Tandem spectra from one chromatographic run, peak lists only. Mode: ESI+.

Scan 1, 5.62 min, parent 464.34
[119.086,37];
[147.117,283];
[387.198,68];
[393.279,56];
[411.289,134];
[429.299,999];
[447.309,58]

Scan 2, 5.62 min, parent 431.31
[129.055,50];
[133.065,999];
[235.169,75];
[269.190,58];
[279.122,72];
[287.200,77];
[297.133,238];
[357.242,52];
[377.283,123];
[395.294,446];
[410.258,77];
[410.760,57];
[413.305,745];
[431.315,620]

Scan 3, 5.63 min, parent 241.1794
[81.070,148];
[93.070,39];
[95.086,65];
[107.086,44];
[121.101,76];
[123.117,88];
[135.117,41];
[141.127,410];
[177.164,75];
[181.158,385];
[199.169,40];
[205.159,37];
[223.169,54];
[241.179,999]

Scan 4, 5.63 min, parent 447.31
[393.279,81];
[411.289,195];
[429.299,999]

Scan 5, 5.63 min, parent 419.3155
[95.086,71];
[113.096,53];
[125.096,37];
[213.164,67];
[229.159,44];
[231.174,88];
[241.195,36];
[257.190,91];
[269.189,39];
[347.272,55];
[365.283,379];
[383.294,999];
[401.304,402];
[419.316,130]

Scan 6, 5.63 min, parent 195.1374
[93.070,111];
[95.086,357];
[107.086,122];
[109.101,999];
[111.081,343];
[123.117,112];
[125.096,262];
[135.117,95];
[139.075,403];
[149.132,660];
[151.148,280];
[153.091,113];
[167.143,548];
[195.138,408]

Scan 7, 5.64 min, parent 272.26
[100.076,133];
[224.236,69];
[236.237,49];
[254.247,999];
[272.258,877]

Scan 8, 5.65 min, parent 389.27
[97.065,38];
[109.065,31];
[145.101,19];
[147.117,17];
[157.100,28];
[159.117,22];
[211.148,16];
[307.241,59];
[317.226,27];
[325.248,54];
[335.236,110];
[353.247,313];
[371.257,404];
[389.268,999]

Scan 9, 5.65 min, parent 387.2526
[145.101,95];
[147.117,56];
[199.148,34];
[305.225,88];
[323.236,833];
[333.220,100];
[341.150,31];
[351.231,450];
[369.242,999];
[387.252,170]

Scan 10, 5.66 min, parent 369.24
[95.086,51];
[107.086,44];
[145.101,241];
[147.116,42];
[197.132,61];
[199.148,62];
[239.179,56];
[243.138,63];
[253.194,47];
[305.226,143];
[323.236,999];
[333.220,106];
[351.231,474];
[369.242,611]

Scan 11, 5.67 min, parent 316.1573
[81.070,28];
[93.070,34];
[107.086,27];
[109.101,57];
[122.027,139];
[132.011,121];
[135.117,41];
[149.132,162];
[159.117,39];
[177.127,228];
[195.138,63];
[270.152,77];
[298.147,86];
[316.157,999]

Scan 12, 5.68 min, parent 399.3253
[81.070,86];
[95.086,80];
[107.086,58];
[109.101,191];
[147.117,64];
[159.117,83];
[240.231,81];
[254.247,193];
[255.212,85];
[271.205,75];
[273.221,85];
[363.304,177];
[381.315,741];
[399.325,999]

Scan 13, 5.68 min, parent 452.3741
[81.071,76];
[95.086,31];
[109.102,88];
[251.180,37];
[255.211,37];
[271.206,77];
[299.237,61];
[363.304,238];
[381.314,999];
[399.325,961];
[411.247,61];
[416.286,33];
[417.336,912];
[435.346,511]

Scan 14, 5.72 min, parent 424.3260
[81.071,72];
[99.081,324];
[101.096,65];
[115.076,185];
[117.091,185];
[157.122,999];
[175.133,53];
[215.164,152];
[371.257,77];
[388.254,66];
[389.267,150];
[406.266,132];
[407.300,661];
[424.326,150]

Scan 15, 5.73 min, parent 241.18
[81.070,182];
[87.081,104];
[95.086,110];
[107.086,95];
[121.101,119];
[123.117,126];
[135.117,69];
[141.127,413];
[163.148,256];
[177.163,105];
[181.123,130];
[181.158,410];
[223.169,113];
[241.179,999]

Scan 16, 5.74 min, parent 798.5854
[309.257,128];
[337.252,49];
[355.263,206];
[373.273,426];
[391.284,999];
[408.310,84]

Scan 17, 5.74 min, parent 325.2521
[81.070,26];
[95.086,25];
[107.086,29];
[109.101,24];
[119.086,19];
[123.117,53];
[147.117,37];
[149.133,19];
[159.116,18];
[161.132,24];
[215.179,272];
[265.140,34];
[307.240,35];
[325.252,999]

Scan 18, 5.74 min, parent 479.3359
[81.070,256];
[95.086,372];
[99.081,244];
[109.102,280];
[113.096,281];
[121.101,172];
[137.060,165];
[161.133,183];
[221.153,281];
[342.235,228];
[425.307,378];
[443.316,814];
[461.328,857];
[479.342,999]

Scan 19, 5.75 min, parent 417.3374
[81.070,76];
[95.086,112];
[109.101,183];
[127.112,93];
[215.179,130];
[255.211,96];
[271.206,98];
[273.220,105];
[358.282,213];
[361.272,75];
[363.305,138];
[381.315,749];
[399.327,625];
[417.337,999]

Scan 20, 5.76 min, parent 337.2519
[107.086,19];
[145.101,26];
[199.148,20];
[209.132,50];
[213.163,18];
[223.148,24];
[225.163,21];
[227.143,58];
[237.164,24];
[255.174,75];
[293.226,23];
[309.257,180];
[319.242,200];
[337.252,999]

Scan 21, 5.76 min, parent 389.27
[215.179,118];
[229.158,36];
[231.174,41];
[325.252,999];
[335.236,94];
[353.247,308];
[371.258,642];
[389.269,56]

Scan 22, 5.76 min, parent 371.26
[147.117,31];
[211.148,45];
[213.163,43];
[215.179,234];
[225.163,33];
[229.158,47];
[231.174,57];
[243.174,50];
[261.185,53];
[307.241,39];
[325.252,999];
[335.236,163];
[353.247,366];
[371.258,415]

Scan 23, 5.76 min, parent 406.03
[178.032,58];
[185.950,149];
[240.992,71];
[243.007,170];
[258.999,337];
[286.997,200];
[304.987,905];
[325.251,36];
[328.057,62];
[362.044,837];
[371.257,67];
[406.034,999]

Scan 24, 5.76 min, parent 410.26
[215.180,41];
[309.257,131];
[311.264,251];
[339.259,94];
[355.263,150];
[357.269,366];
[373.274,40];
[375.279,620];
[392.246,919];
[392.748,125];
[393.290,435];
[401.252,999];
[401.754,176];
[410.257,854]

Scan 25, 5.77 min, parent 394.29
[145.101,83];
[146.104,103];
[310.260,545];
[311.263,94];
[312.267,613];
[320.246,46];
[322.253,52];
[338.255,113];
[340.262,239];
[356.266,276];
[358.272,999];
[374.277,144];
[376.282,956];
[394.294,190]

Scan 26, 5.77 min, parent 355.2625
[145.101,138];
[149.132,56];
[199.148,26];
[201.163,20];
[213.163,21];
[215.179,28];
[245.153,38];
[259.169,24];
[309.257,660];
[319.241,21];
[337.252,129];
[355.263,999]

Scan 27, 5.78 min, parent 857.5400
[391.285,32];
[395.296,52];
[413.263,177];
[466.355,37];
[467.276,999]

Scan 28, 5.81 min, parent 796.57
[309.257,82];
[325.252,153];
[353.247,68];
[355.263,129];
[371.257,809];
[373.273,283];
[389.268,999];
[391.283,609];
[406.295,606];
[408.309,43]

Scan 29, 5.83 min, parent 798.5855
[309.258,85];
[355.263,149];
[371.257,135];
[372.260,188];
[373.272,407];
[374.278,67];
[389.268,200];
[390.271,296];
[391.283,999];
[392.286,168];
[393.288,91];
[406.295,90];
[407.298,151];
[408.305,151]

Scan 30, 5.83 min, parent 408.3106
[309.257,96];
[325.252,74];
[326.255,38];
[327.259,252];
[337.247,48];
[355.258,177];
[371.257,59];
[372.261,31];
[373.265,999];
[391.276,484]

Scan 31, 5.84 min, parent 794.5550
[325.252,206];
[353.247,82];
[371.258,956];
[389.268,999];
[406.295,579]

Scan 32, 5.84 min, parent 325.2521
[107.086,14];
[145.101,68];
[147.117,172];
[159.117,20];
[161.132,22];
[165.127,38];
[197.132,16];
[199.148,25];
[211.148,18];
[213.164,23];
[215.179,28];
[255.210,19];
[307.241,122];
[325.252,999]

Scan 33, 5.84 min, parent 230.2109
[184.206,46];
[202.216,754];
[212.201,277];
[230.211,999]

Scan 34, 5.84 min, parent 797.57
[325.252,176];
[326.256,171];
[355.262,117];
[371.258,796];
[372.261,897];
[373.269,356];
[374.274,243];
[389.268,881];
[390.272,999];
[391.281,659];
[392.286,514];
[406.295,579];
[407.298,645];
[408.302,189]

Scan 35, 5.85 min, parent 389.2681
[145.101,50];
[147.117,136];
[165.127,40];
[307.241,63];
[325.252,705];
[335.236,94];
[353.247,230];
[371.257,999];
[389.268,51]

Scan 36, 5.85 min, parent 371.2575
[145.101,117];
[147.117,318];
[161.132,44];
[165.127,75];
[199.148,53];
[211.148,39];
[213.163,37];
[268.263,38];
[307.241,113];
[325.252,999];
[335.236,120];
[353.247,265];
[371.257,726]

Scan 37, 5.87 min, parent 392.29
[145.101,67];
[146.104,62];
[149.023,195];
[150.027,92];
[167.034,46];
[310.260,734];
[320.245,63];
[326.255,106];
[328.264,232];
[338.255,261];
[356.266,881];
[372.261,43];
[374.274,999];
[392.286,152]

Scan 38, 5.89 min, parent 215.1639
[81.070,455];
[83.086,239];
[95.086,749];
[97.101,211];
[105.070,115];
[119.086,362];
[121.101,140];
[123.080,167];
[133.101,211];
[135.117,218];
[137.132,481];
[161.132,999];
[179.143,386];
[197.153,315]

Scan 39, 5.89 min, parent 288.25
[88.076,410];
[106.087,999];
[227.200,193];
[270.242,42];
[288.253,456]

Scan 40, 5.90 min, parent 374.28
[145.101,43];
[146.104,41];
[228.182,40];
[310.260,226];
[320.245,53];
[328.264,72];
[338.255,256];
[356.266,999];
[374.276,505]

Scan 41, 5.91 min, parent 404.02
[95.086,25];
[109.101,26];
[133.101,31];
[149.133,34];
[189.164,200];
[207.174,43];
[267.195,123];
[286.010,62];
[302.971,733];
[326.041,33];
[327.216,93];
[358.013,94];
[360.028,104];
[404.019,999]

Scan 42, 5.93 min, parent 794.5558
[83.050,49];
[297.221,66];
[325.251,171];
[353.247,79];
[357.242,61];
[371.258,885];
[389.268,999];
[406.295,554];
[417.262,45]

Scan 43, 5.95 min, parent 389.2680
[145.101,58];
[147.117,137];
[213.163,31];
[307.242,66];
[325.252,740];
[335.237,99];
[353.247,262];
[371.258,999];
[389.268,67]

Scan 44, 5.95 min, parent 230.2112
[184.206,39];
[202.216,999];
[212.201,370];
[230.211,646]

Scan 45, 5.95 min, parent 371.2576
[145.101,96];
[147.117,269];
[161.132,47];
[165.127,67];
[199.148,39];
[211.148,39];
[213.164,32];
[268.263,46];
[307.242,116];
[325.252,999];
[335.236,134];
[353.247,291];
[371.258,764]

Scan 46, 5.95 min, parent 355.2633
[95.086,19];
[145.101,57];
[147.117,18];
[149.132,24];
[159.117,22];
[199.148,19];
[213.163,27];
[227.179,34];
[241.195,19];
[245.154,17];
[309.257,209];
[319.241,41];
[337.252,205];
[355.263,999]

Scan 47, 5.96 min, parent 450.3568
[81.070,46];
[109.101,74];
[213.164,38];
[229.158,39];
[269.190,56];
[271.205,44];
[285.185,173];
[287.200,62];
[361.288,51];
[379.299,313];
[397.310,923];
[415.320,999];
[433.331,600];
[450.357,585]

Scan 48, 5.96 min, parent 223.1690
[81.070,432];
[93.070,374];
[95.086,645];
[107.086,383];
[109.101,350];
[121.101,404];
[123.117,225];
[135.081,201];
[141.127,363];
[163.148,829];
[177.164,227];
[187.148,459];
[205.158,534];
[223.169,999]

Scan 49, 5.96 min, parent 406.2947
[93.070,40];
[107.086,76];
[121.101,33];
[147.117,40];
[149.132,468];
[269.174,38];
[325.252,324];
[329.195,141];
[335.236,37];
[353.247,115];
[371.258,999];
[389.268,432];
[406.294,42]

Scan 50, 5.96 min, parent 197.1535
[81.070,726];
[83.086,322];
[85.029,102];
[93.070,138];
[95.086,999];
[97.102,178];
[105.070,154];
[109.101,111];
[119.086,337];
[123.081,154];
[133.101,190];
[135.117,186];
[137.132,260];
[161.132,388]

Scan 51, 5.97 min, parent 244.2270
[87.045,59];
[184.206,129];
[202.216,999];
[226.216,155];
[244.227,851]

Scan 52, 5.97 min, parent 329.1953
[79.055,67];
[81.070,32];
[93.070,155];
[107.086,293];
[121.101,115];
[149.132,999]

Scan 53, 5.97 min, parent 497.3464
[81.070,423];
[95.086,472];
[99.081,397];
[109.101,252];
[221.154,222];
[223.168,208];
[237.148,236];
[239.164,219];
[331.263,290];
[407.294,289];
[425.304,540];
[443.315,999];
[461.326,952];
[479.337,801]

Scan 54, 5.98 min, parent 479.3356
[81.070,272];
[95.086,399];
[99.081,279];
[109.102,270];
[165.091,301];
[195.003,176];
[221.153,321];
[407.294,231];
[415.127,289];
[425.304,500];
[433.138,391];
[443.315,999];
[461.326,937];
[479.340,945]

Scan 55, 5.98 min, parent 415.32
[81.070,62];
[95.086,38];
[109.101,91];
[119.086,999];
[135.080,40];
[213.163,41];
[231.174,63];
[269.190,39];
[271.205,57];
[285.185,110];
[287.201,37];
[379.299,194];
[397.310,388];
[415.321,370]

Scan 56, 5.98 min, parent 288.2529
[88.076,446];
[106.087,999];
[226.216,672];
[227.200,201];
[242.248,65];
[270.242,69];
[270.276,30];
[288.253,864]

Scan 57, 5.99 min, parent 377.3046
[85.065,270];
[99.081,125];
[121.101,33];
[125.096,32];
[199.148,34];
[213.164,56];
[215.179,183];
[227.179,45];
[241.195,60];
[243.211,57];
[323.273,148];
[341.283,772];
[359.294,598];
[377.305,999]

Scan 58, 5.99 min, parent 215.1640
[81.070,394];
[83.086,228];
[95.086,823];
[97.102,202];
[105.070,140];
[119.086,355];
[121.101,121];
[123.080,159];
[133.101,241];
[135.117,247];
[137.132,454];
[161.132,999];
[179.143,390];
[197.153,230]

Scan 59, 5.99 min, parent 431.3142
[81.070,33];
[107.086,34];
[123.117,58];
[133.065,73];
[271.170,63];
[271.205,92];
[273.185,54];
[285.185,62];
[377.286,71];
[390.270,31];
[395.294,377];
[413.305,999];
[431.318,572]

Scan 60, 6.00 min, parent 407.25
[107.086,48];
[108.089,31];
[149.132,215];
[150.136,282];
[325.252,35];
[326.255,314];
[330.199,123];
[336.240,36];
[353.247,46];
[354.250,114];
[371.258,85];
[372.261,999];
[390.271,440]

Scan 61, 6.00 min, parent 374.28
[77.006,35];
[94.033,69];
[145.101,73];
[146.104,56];
[149.132,35];
[214.166,32];
[310.260,418];
[320.244,77];
[328.267,75];
[338.255,325];
[356.266,999];
[374.276,429]

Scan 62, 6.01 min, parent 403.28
[95.086,87];
[106.050,376];
[145.061,567];
[163.071,93];
[223.205,243];
[252.232,101];
[270.243,181];
[298.237,923];
[367.262,251];
[375.168,102];
[385.271,999];
[385.313,92];
[398.184,135];
[403.284,98]

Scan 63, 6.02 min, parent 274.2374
[184.206,59];
[212.201,999];
[246.243,128];
[274.237,66]

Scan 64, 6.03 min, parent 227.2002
[81.070,261];
[83.086,651];
[95.086,397];
[97.065,235];
[97.102,347];
[107.086,243];
[109.101,336];
[121.101,363];
[125.096,212];
[135.117,635];
[139.112,230];
[149.132,265];
[191.179,999];
[209.190,462]

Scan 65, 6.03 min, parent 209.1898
[81.070,218];
[83.086,200];
[93.070,111];
[95.086,330];
[97.102,178];
[107.086,169];
[109.101,311];
[111.117,144];
[121.101,383];
[123.117,110];
[135.117,418];
[149.132,162];
[191.179,972];
[209.190,999]

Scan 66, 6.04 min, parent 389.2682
[145.101,50];
[147.117,134];
[165.127,41];
[307.241,57];
[325.252,738];
[335.236,89];
[353.247,251];
[371.258,999];
[389.268,67]

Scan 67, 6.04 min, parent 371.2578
[145.101,100];
[147.117,280];
[161.132,46];
[165.127,68];
[199.148,41];
[211.148,41];
[213.163,35];
[268.263,41];
[307.241,121];
[325.252,999];
[335.236,137];
[353.247,290];
[371.258,778]

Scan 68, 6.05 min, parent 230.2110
[184.206,72];
[202.216,999];
[212.201,396];
[230.211,908]

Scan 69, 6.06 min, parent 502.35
[86.097,137];
[89.061,14];
[109.102,18];
[132.102,161];
[145.101,20];
[147.117,51];
[307.242,19];
[325.252,313];
[335.239,43];
[353.247,87];
[371.258,185];
[456.347,168];
[484.345,102];
[502.354,999]

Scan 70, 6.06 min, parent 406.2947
[147.116,33];
[149.132,86];
[325.252,352];
[329.196,34];
[335.236,39];
[353.247,119];
[371.258,999];
[389.268,460];
[406.295,49]

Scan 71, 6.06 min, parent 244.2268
[83.086,62];
[85.102,32];
[87.044,28];
[95.086,55];
[109.101,47];
[183.174,89];
[184.205,47];
[202.216,472];
[226.181,14];
[226.216,153];
[227.200,336];
[244.227,999]

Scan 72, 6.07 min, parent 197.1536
[81.070,717];
[83.086,296];
[85.029,129];
[93.070,142];
[95.086,999];
[97.102,205];
[105.070,153];
[109.101,138];
[119.086,305];
[123.081,183];
[133.101,190];
[135.117,192];
[137.132,322];
[161.132,402]

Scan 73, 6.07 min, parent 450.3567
[81.070,35];
[163.148,31];
[257.173,33];
[269.191,45];
[285.183,183];
[291.118,31];
[361.287,47];
[372.259,31];
[379.299,272];
[397.310,918];
[415.320,999];
[427.141,39];
[433.331,335];
[450.362,544]

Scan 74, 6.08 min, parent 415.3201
[81.070,45];
[95.086,49];
[109.101,98];
[119.086,999];
[125.096,51];
[135.080,45];
[175.148,127];
[231.174,57];
[271.206,80];
[323.237,59];
[359.257,212];
[379.299,144];
[397.310,365];
[415.323,564]

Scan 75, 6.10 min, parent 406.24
[147.116,36];
[149.132,123];
[325.252,372];
[329.195,38];
[335.236,42];
[353.247,135];
[371.257,999];
[389.268,446]

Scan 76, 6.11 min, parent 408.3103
[319.241,49];
[337.252,294];
[355.263,999];
[373.273,598];
[408.310,334]

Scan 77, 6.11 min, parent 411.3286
[322.260,31];
[340.271,113];
[357.278,58];
[358.281,999];
[376.289,84];
[411.323,36]

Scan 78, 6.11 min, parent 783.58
[321.257,32];
[337.252,68];
[339.267,112];
[355.263,251];
[357.278,999];
[373.273,222];
[375.288,72];
[391.283,30]

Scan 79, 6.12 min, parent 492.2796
[105.070,34];
[119.086,101];
[133.101,63];
[175.148,999];
[235.169,30];
[355.211,43];
[415.232,195]

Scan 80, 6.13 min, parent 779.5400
[325.252,338];
[353.246,100];
[371.258,999];
[389.268,577]

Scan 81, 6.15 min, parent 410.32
[321.249,38];
[337.251,52];
[339.260,220];
[355.263,95];
[356.266,38];
[357.272,999];
[375.280,441];
[410.317,290]

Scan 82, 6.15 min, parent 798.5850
[337.251,89];
[355.263,382];
[373.273,364];
[391.284,32];
[408.310,999];
[445.201,48]

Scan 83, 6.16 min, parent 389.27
[145.101,50];
[147.117,135];
[165.127,34];
[307.241,71];
[325.252,750];
[335.237,95];
[353.247,241];
[371.258,999];
[389.268,83]

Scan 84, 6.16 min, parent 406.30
[147.117,44];
[149.132,112];
[325.252,361];
[329.195,32];
[335.236,46];
[353.247,127];
[371.258,999];
[389.268,453];
[406.295,39]

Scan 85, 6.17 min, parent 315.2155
[81.070,447];
[95.086,456];
[97.101,167];
[109.101,403];
[123.117,327];
[137.132,173];
[141.127,390];
[149.060,999];
[207.211,351];
[217.195,409];
[235.205,586];
[253.216,274];
[279.195,174];
[297.206,274]

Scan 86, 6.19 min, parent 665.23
[339.289,15];
[454.117,18];
[512.125,14];
[513.131,143];
[575.171,49];
[592.177,15];
[619.160,13];
[620.198,40];
[630.189,14];
[648.199,386];
[665.226,999]

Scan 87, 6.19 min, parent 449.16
[383.096,69];
[403.123,201];
[408.127,83];
[421.134,305];
[426.139,999];
[444.150,413]

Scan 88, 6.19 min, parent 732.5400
[99.081,34];
[101.096,45];
[115.076,105];
[117.091,999];
[175.133,569];
[233.174,260];
[291.216,81];
[349.258,32];
[715.519,107];
[732.547,306]

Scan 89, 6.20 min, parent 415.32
[81.070,44];
[91.055,47];
[95.086,50];
[105.070,57];
[107.086,35];
[109.101,41];
[119.086,417];
[133.065,101];
[133.101,118];
[147.117,67];
[175.148,999];
[379.299,38];
[397.310,208];
[415.320,378]

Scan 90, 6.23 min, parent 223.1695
[81.071,376];
[93.070,382];
[95.086,650];
[107.086,413];
[109.101,360];
[121.102,495];
[135.080,214];
[147.117,249];
[163.148,820];
[167.107,225];
[177.163,228];
[187.148,666];
[205.158,609];
[223.169,999]

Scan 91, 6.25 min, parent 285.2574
[81.070,69];
[95.086,98];
[109.101,70];
[121.101,68];
[123.117,44];
[135.117,235];
[147.117,59];
[149.132,142];
[161.132,86];
[163.148,58];
[175.148,120];
[189.164,134];
[203.179,107];
[285.257,999]

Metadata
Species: Homo sapiens
Mass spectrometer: Q Exactive
Material: feces
Method: Q Exactive
Study: AMG SeedGrant
Tags: fecal, American gut, uk gut
